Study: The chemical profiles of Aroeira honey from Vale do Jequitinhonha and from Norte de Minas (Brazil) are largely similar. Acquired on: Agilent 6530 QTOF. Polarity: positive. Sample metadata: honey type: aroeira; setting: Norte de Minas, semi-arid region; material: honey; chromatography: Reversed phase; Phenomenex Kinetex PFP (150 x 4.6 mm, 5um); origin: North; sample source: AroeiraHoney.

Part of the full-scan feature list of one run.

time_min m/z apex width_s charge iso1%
8.64 120.954 1.7e3 4 - -
8.64 245.097 1.3e3 5 - -
8.64 121.087 1.0e3 8 - -
8.65 111.091 1.0e3 7 - -
8.66 287.104 2.5e3 6 - -
8.66 329.115 1.0e3 14 - -
8.67 347.124 2.4e3 22 - -
8.67 280.147 1.8e3 5 - -
8.67 332.131 1.7e3 4 - -
8.67 390.184 1.7e3 4 - -
8.67 319.132 1.1e3 10 - -
8.68 405.167 2.9e3 3 - -
8.68 347.082 1.4e3 17 - -
8.68 170.067 1.4e3 5 - -
8.68 406.137 1.1e3 5 - -
8.69 151.112 1.1e3 9 - -
8.70 127.040 1.6e3 8 - -
8.70 111.045 1.2e3 10 - -
8.70 166.959 1.2e3 6 - -
8.70 283.111 1.1e3 9 - -
8.70 256.109 3.6e3 3 - -
8.70 162.056 1.4e3 5 - -
8.70 304.129 1.4e3 3 - -
8.70 243.940 1.0e3 5 - -
8.71 110.011 1.8e3 4 - -
8.71 116.931 1.6e3 15 - -
8.71 329.165 1.3e3 3 - -
8.71 201.123 1.2e3 20 - -
8.72 279.159 1.2e3 13 - -
8.72 149.096 1.1e3 6 - -
8.72 109.029 1.1e3 15 - -
8.73 158.061 2.2e3 6 - -
8.73 349.101 1.1e3 8 - -
8.74 211.086 3.2e3 5 - -
8.74 243.945 1.0e3 4 - -
8.74 160.050 9.9e2 3 - -
8.75 271.108 2.8e3 5 - -
8.75 349.095 1.4e3 5 - -
8.75 265.023 1.3e3 9 - -
8.75 126.950 1.1e3 4 - -
